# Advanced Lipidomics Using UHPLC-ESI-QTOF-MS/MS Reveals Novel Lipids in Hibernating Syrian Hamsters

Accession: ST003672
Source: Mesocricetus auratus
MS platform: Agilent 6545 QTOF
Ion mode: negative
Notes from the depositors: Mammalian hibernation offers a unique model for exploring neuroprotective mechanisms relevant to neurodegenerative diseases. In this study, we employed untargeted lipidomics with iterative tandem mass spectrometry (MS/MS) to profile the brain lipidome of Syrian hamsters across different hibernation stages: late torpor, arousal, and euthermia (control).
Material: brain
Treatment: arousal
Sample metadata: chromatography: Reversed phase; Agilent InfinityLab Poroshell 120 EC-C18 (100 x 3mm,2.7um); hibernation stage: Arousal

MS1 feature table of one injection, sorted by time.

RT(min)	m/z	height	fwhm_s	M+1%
3.09	401.305	9.6e2	5	-
3.10	571.493	2.1e3	3	40
3.10	447.311	1.3e3	5	27
3.10	375.275	4.6e3	3	24
3.11	415.318	1.5e3	13	-
3.13	413.291	1.8e3	3	26
3.13	408.919	1.1e3	33	-
3.15	293.248	4.1e3	6	24
3.15	371.280	2.2e3	5	29
3.15	387.251	1.2e3	4	-
3.15	347.010	1.1e3	8	-
3.16	763.403	1.9e3	4	54
3.16	902.503	1.3e3	34	-
3.17	298.274	3.6e3	3	-
3.17	554.514	2.2e3	4	45
3.17	636.351	1.5e3	5	-
3.18	382.296	1.4e3	4	-
3.19	650.367	1.5e3	5	47
3.19	441.321	1.0e3	3	-
3.19	638.367	9.6e2	6	61
3.20	451.282	4.8e3	4	29
3.20	468.941	9.6e2	10	-
3.20	903.505	9.5e2	35	-
3.20	468.282	9.4e2	6	-
3.20	544.301	2.6e3	4	38
3.20	626.304	1.7e3	4	-
3.20	351.289	1.2e3	3	33
3.21	410.916	1.2e3	25	-
3.22	580.530	2.7e3	3	54
3.22	525.342	1.8e3	3	35
3.23	642.376	1.1e3	5	40
3.24	545.369	1.9e3	3	26
3.24	290.248	1.2e3	3	-
3.24	421.280	1.2e3	7	-
3.24	551.358	1.1e3	3	-
3.25	567.250	1.5e3	7	-
3.25	491.325	1.3e3	7	-
3.25	604.361	9.8e2	9	-
3.25	377.236	3.6e3	6	28
3.25	582.377	2.5e3	4	37
3.25	480.324	1.5e3	22	-
3.25	471.249	1.4e3	6	-
3.25	553.251	1.2e3	5	-
3.25	393.251	1.2e3	7	-
3.25	586.352	1.2e3	3	-
3.25	913.497	1.2e3	6	90
3.25	346.261	9.7e2	7	-
3.26	341.269	6.7e3	4	26
3.26	701.557	3.8e3	7	46
3.26	389.245	3.4e3	6	20
3.26	609.260	3.1e3	7	-
3.26	831.495	3.0e3	4	52
3.26	403.245	2.4e3	6	23
3.26	279.856	2.2e3	4	-
3.26	971.726	1.9e3	3	71
3.26	1053.730	1.5e3	3	61
3.26	321.241	1.5e3	5	-
3.26	483.210	1.4e3	6	-
3.26	280.981	1.3e3	6	-
3.26	707.480	1.2e3	4	44
3.26	439.238	1.1e3	5	-
3.27	1202.249	8.2e3	5	42
3.27	527.257	7.0e3	6	28
3.27	749.492	6.8e3	4	43
3.27	507.416	5.3e3	5	32
3.27	366.226	2.7e3	5	23
3.27	687.541	2.6e3	7	57
3.27	620.500	2.0e3	6	40
3.27	889.723	1.7e3	3	78
3.27	900.488	1.3e3	23	-
3.27	391.252	1.3e3	7	-
3.27	789.484	1.2e3	4	45
3.27	401.207	1.2e3	4	-
3.27	388.249	1.1e3	6	-
3.27	871.488	9.6e2	5	77
3.27	884.492	9.6e2	27	-
3.27	421.209	9.4e2	5	-
3.28	689.538	4.6e3	7	52
3.28	347.257	2.9e3	7	21
3.28	485.247	2.1e3	6	37
3.28	419.284	1.4e3	8	40
3.28	606.376	1.2e3	4	-
3.28	461.227	1.1e3	4	-
3.28	834.478	9.7e2	35	-
3.28	530.324	9.2e2	4	-
3.29	610.264	1.0e3	7	-
3.30	691.262	1.2e3	7	-
3.30	365.231	1.0e3	6	-
3.30	527.358	9.6e2	5	-
3.30	413.267	5.2e3	3	28
3.30	635.501	1.8e3	3	45
3.30	463.326	1.3e3	4	-
3.31	429.247	2.2e3	4	23
3.32	431.316	5.1e3	4	31
3.32	495.270	1.5e3	4	-
3.33	656.561	2.0e3	3	50
3.35	480.312	5.3e3	4	-
3.35	146.967	9.4e2	5	-
3.36	324.290	5.9e3	4	23
3.36	457.317	2.6e3	4	37
3.36	580.530	1.1e3	4	-
3.37	608.392	1.2e3	4	51
3.37	585.364	1.0e3	5	42
3.37	360.267	9.7e2	4	-
3.38	981.517	1.3e3	30	-
3.39	423.271	1.6e3	4	29
3.39	680.412	1.2e3	5	37
3.40	585.509	4.9e3	4	39
3.40	613.539	4.3e3	4	37
3.40	375.272	3.3e3	4	35
3.40	397.274	2.7e3	4	-
3.40	599.525	2.3e3	3	51
3.40	395.278	2.3e3	4	35
3.40	439.305	1.4e3	4	-
3.40	374.275	9.7e2	3	-
3.41	401.301	1.7e3	4	26
3.42	434.327	3.4e3	3	42
3.42	546.319	3.0e3	4	34
3.42	564.330	2.1e3	3	39
3.42	646.333	9.7e2	4	-
3.43	596.356	4.1e3	4	31
3.43	463.306	1.7e3	3	42
3.44	338.268	1.3e3	4	-
3.44	444.368	9.2e2	5	-
3.45	664.380	4.2e3	4	37
3.45	151.995	2.4e3	14	-
3.45	746.383	2.4e3	4	36
3.45	652.382	1.2e3	4	-
3.45	413.291	3.8e3	14	-
3.45	319.263	3.6e3	3	31
3.45	316.264	2.4e3	5	-
3.45	111.004	2.4e3	15	-
3.45	519.288	1.4e3	6	-
3.45	666.397	1.2e3	5	-
3.45	828.385	9.6e2	4	-
3.46	752.333	1.6e3	4	43
3.46	406.291	1.0e3	5	-
3.46	614.322	1.0e3	4	-
3.47	588.327	5.8e3	4	31
3.47	670.330	3.3e3	4	39
3.47	610.372	3.0e3	5	42
3.47	517.335	3.0e3	3	30
3.47	578.346	2.1e3	5	43
3.47	534.328	1.4e3	3	41
3.47	834.337	1.0e3	4	-
3.47	887.512	1.0e3	47	-
3.48	403.317	1.8e3	5	29
3.48	660.349	1.1e3	4	40
3.49	560.335	1.6e3	5	43
3.49	110.007	1.2e3	12	-
3.49	321.242	9.8e2	5	-
3.50	818.481	9.8e2	27	-
3.50	868.497	9.2e2	55	-
3.52	325.274	2.2e3	4	-
3.52	421.277	1.3e3	5	-
3.52	309.173	1.2e3	7	-
3.53	395.278	7.7e3	4	-
3.53	391.232	4.4e3	4	29
3.53	409.242	3.8e3	5	32
3.53	374.275	3.7e3	4	-
3.53	626.382	1.7e3	4	49
3.53	351.251	1.5e3	4	-
3.53	440.284	1.2e3	6	-
3.53	961.626	1.1e3	2	-
3.53	502.291	1.0e3	4	-
3.53	666.535	1.0e3	2	-
3.53	600.267	9.5e2	4	-
3.53	459.237	9.3e2	5	-
3.53	531.268	9.3e2	7	-
3.54	423.271	8.2e3	6	26
3.54	644.315	8.0e3	4	23
3.54	305.215	7.6e3	5	17
3.54	585.509	7.0e3	6	37
3.54	413.234	5.1e3	4	30
3.54	613.540	4.5e3	6	37
3.54	396.279	4.3e3	4	-
3.54	422.274	4.3e3	6	-
3.54	707.545	3.7e3	4	46
3.54	726.318	3.5e3	4	36
3.54	319.231	3.4e3	5	24
3.54	667.532	3.2e3	3	39
3.54	441.279	2.8e3	4	-
3.54	297.152	2.4e3	6	22
3.54	355.268	2.3e3	4	23
3.54	399.270	2.2e3	127	-
3.54	659.546	2.0e3	3	35
3.54	326.187	2.0e3	6	-
3.54	808.321	1.9e3	4	36
3.54	340.203	1.9e3	7	-
3.54	394.282	1.8e3	4	-
3.54	886.508	1.6e3	52	-
3.54	312.172	1.5e3	7	-
3.54	666.297	1.5e3	4	30
3.54	687.539	1.3e3	3	-
3.54	588.314	1.2e3	3	-
3.54	983.606	1.1e3	2	47
3.54	748.300	9.3e2	3	-
3.55	1024.041	2.3e3	9	30
3.55	441.275	2.0e3	6	-
3.55	449.257	1.7e3	4	33
3.55	507.350	1.3e3	3	-
3.55	487.327	9.8e2	10	-
3.55	608.392	2.8e3	4	37
3.55	527.358	1.7e3	4	40
3.55	860.492	1.3e3	20	-
3.56	435.287	6.4e3	3	25
3.56	471.276	1.4e3	8	-
3.57	475.341	1.7e3	3	35
3.58	353.269	1.1e3	15	-
3.58	414.294	9.9e2	15	-
3.59	439.305	1.5e3	3	42
3.60	410.326	9.6e2	6	-
3.60	842.482	9.3e2	45	53
3.60	373.307	6.6e3	4	23
3.60	468.281	1.9e3	2	-
3.61	534.319	1.5e3	3	-
3.61	403.263	1.0e3	18	34
3.63	491.337	2.9e3	4	31
3.63	509.348	1.5e3	5	27
3.64	588.328	2.1e3	5	31
3.64	429.341	9.4e2	3	-
3.65	397.294	1.5e3	3	-
3.65	670.331	1.4e3	3	35
3.66	592.361	2.3e3	3	39
3.67	355.284	1.1e3	23	-
3.68	424.306	4.9e3	4	33
3.68	611.525	1.6e3	4	39
3.68	639.556	1.3e3	4	53
3.69	375.291	4.2e3	4	24
3.69	391.261	2.1e3	3	-
3.69	401.289	1.5e3	2	-
3.69	606.376	1.4e3	4	39
3.70	449.286	1.2e3	4	-
3.70	580.361	1.1e3	5	47
3.71	630.377	4.6e3	3	41
3.71	532.340	3.0e3	4	33
3.71	644.393	1.1e3	4	50
3.73	493.352	3.0e3	4	38
3.74	399.322	3.7e3	4	30
3.75	469.026	1.3e3	25	-
3.76	1006.009	1.2e3	21	-
3.76	154.947	1.2e3	4	-
3.76	746.461	9.5e2	3	42
3.78	158.938	1.0e3	24	-
3.79	519.291	1.6e3	22	-
3.80	942.005	9.4e2	25	-
3.81	870.512	1.3e3	48	58
3.81	176.949	9.9e2	22	-
3.82	475.341	2.0e3	5	49
3.82	347.010	1.7e3	29	-
3.84	511.016	1.3e3	24	-
3.84	383.295	1.2e3	2	-
3.84	449.326	1.2e3	5	-
3.84	512.322	1.1e3	3	-
3.84	485.303	1.0e3	3	-
3.85	509.347	4.0e3	3	32
3.85	491.337	2.0e3	8	38
3.85	424.306	1.7e3	4	24
3.85	431.316	1.0e3	5	-
3.85	644.393	3.9e3	4	38
3.86	898.507	1.0e3	32	-
3.87	515.352	2.7e3	4	32
3.87	578.348	1.4e3	4	56
3.88	941.003	4.4e3	25	-
3.88	546.318	2.3e3	4	42
3.88	628.320	1.7e3	4	-
3.88	826.487	1.4e3	15	-
3.88	601.367	1.0e3	4	57
3.88	518.297	9.8e2	20	-
3.89	715.973	1.6e3	25	-
3.89	413.304	1.5e3	8	-
3.89	845.501	1.2e3	40	-
3.90	949.528	1.6e3	10	-
3.90	931.518	1.3e3	5	70
3.90	143.991	9.7e2	22	-
3.90	521.275	1.6e3	21	-
3.90	866.575	1.4e3	9	41
3.91	157.122	1.0e3	14	-
3.92	321.279	2.7e3	4	21
3.92	882.569	1.3e3	5	56
3.92	242.176	1.2e3	9	-
3.93	468.281	2.9e3	17	-
3.93	363.291	2.9e3	3	22
3.93	441.322	1.8e3	7	-
3.93	599.525	1.0e3	2	-
3.94	437.286	1.1e3	3	-
3.94	394.329	9.5e2	21	-
3.95	862.508	3.1e3	30	-
3.95	390.265	1.0e3	5	-
3.96	349.273	2.9e3	6	-
3.97	1204.265	6.4e3	4	44
3.97	689.557	4.9e3	6	46
3.97	281.469	3.7e3	3	-
3.97	509.431	3.3e3	5	31
3.97	405.259	1.9e3	4	38
3.97	473.266	1.9e3	4	-
3.97	341.222	1.6e3	4	-
3.97	555.265	1.6e3	6	33
3.97	895.770	1.4e3	2	-
3.97	793.515	1.0e3	4	-
3.97	463.243	9.9e2	5	-
3.97	861.514	9.3e2	3	-
3.98	703.573	7.0e3	6	47
3.98	753.523	6.4e3	3	45
3.98	379.252	4.0e3	4	34
3.98	835.526	3.8e3	3	51
3.98	479.373	2.8e3	4	30
3.98	844.497	2.1e3	50	-
3.98	977.773	1.8e3	2	52
3.98	1059.775	1.4e3	3	55
3.98	383.187	1.1e3	4	-
3.98	281.988	1.1e3	4	-
3.98	872.527	1.1e3	58	-
3.98	485.225	1.0e3	5	-
3.98	711.512	9.7e2	4	45
3.99	495.368	5.0e3	5	37
3.99	611.276	4.4e3	6	31
3.99	391.261	4.3e3	4	21
3.99	368.241	3.5e3	5	21
3.99	433.331	2.6e3	5	32
3.99	421.298	2.5e3	6	31
3.99	719.617	2.3e3	4	44
3.99	717.603	2.2e3	3	58
3.99	487.261	2.1e3	5	-
3.99	541.368	1.9e3	4	41
3.99	393.267	1.9e3	5	36
3.99	917.529	1.6e3	4	60
3.99	622.515	1.4e3	5	42
3.99	852.502	1.4e3	22	56
3.99	423.225	1.2e3	4	-
3.99	323.256	1.1e3	4	-
3.99	508.356	1.0e3	10	-
3.99	848.524	1.0e3	25	-
4.00	493.351	4.6e3	5	34
4.00	693.278	1.9e3	7	30
4.00	693.555	1.8e3	6	38
4.00	569.265	1.5e3	5	30
4.00	614.382	1.3e3	4	44
4.00	651.268	1.0e3	6	-
4.00	731.604	1.0e3	6	54
4.00	803.643	9.6e2	5	-
4.00	610.577	4.0e3	3	-
4.00	611.576	3.7e3	3	33
4.00	587.379	2.3e3	4	34
4.00	410.281	1.2e3	35	-
4.00	495.335	1.1e3	6	-
4.00	475.341	1.1e3	6	-
4.02	387.325	5.9e3	4	25
4.03	829.506	1.4e3	21	-
4.05	373.295	7.5e3	4	27
4.05	318.279	2.2e3	3	19
4.05	156.943	9.4e2	17	-
4.05	413.305	4.4e3	4	33
4.08	492.361	1.1e3	4	-
4.09	473.286	5.1e3	4	27
4.09	394.258	1.5e3	4	-
4.09	405.269	1.4e3	3	-
4.09	761.282	9.4e2	3	-
4.09	641.549	9.3e2	2	-
4.10	407.266	5.9e3	3	40
4.10	717.569	4.3e3	4	51
4.10	729.588	3.0e3	4	56
4.10	555.287	2.7e3	4	28
4.10	715.572	2.4e3	4	-
4.10	369.300	2.2e3	18	29
4.10	619.566	2.0e3	3	56
4.10	637.291	1.9e3	4	30
4.10	716.575	1.8e3	3	-
4.10	863.511	1.8e3	18	-
4.10	375.289	1.7e3	3	27
4.10	517.298	1.6e3	11	-
4.10	417.277	1.4e3	4	-
4.10	410.274	1.3e3	2	-
4.10	1230.280	1.1e3	3	-
4.10	449.313	1.0e3	4	-
4.10	447.315	9.4e2	5	-
4.10	491.358	3.4e3	4	-
4.10	545.369	1.1e3	5	-
4.11	412.343	5.8e3	4	32
4.12	509.348	1.8e3	4	39
4.13	383.315	2.0e3	36	-
4.13	628.398	1.3e3	3	41
4.14	508.344	1.6e3	4	-
4.15	149.978	1.6e3	44	-
4.15	339.290	1.1e3	4	-
4.15	433.292	1.0e3	3	-
4.15	265.253	4.0e3	4	23
4.15	375.267	2.4e3	3	32
4.15	623.562	1.7e3	3	48
4.15	385.293	1.6e3	3	-
4.15	595.530	1.1e3	4	-
4.16	828.502	2.4e3	31	-
4.16	147.004	1.5e3	41	-
4.18	667.587	5.4e3	3	37
4.18	395.313	2.2e3	18	-
4.19	403.304	6.1e3	4	27
4.19	425.305	3.5e3	4	26
4.19	477.288	1.5e3	3	43
4.20	534.356	6.0e3	4	39
4.20	423.309	3.5e3	4	-
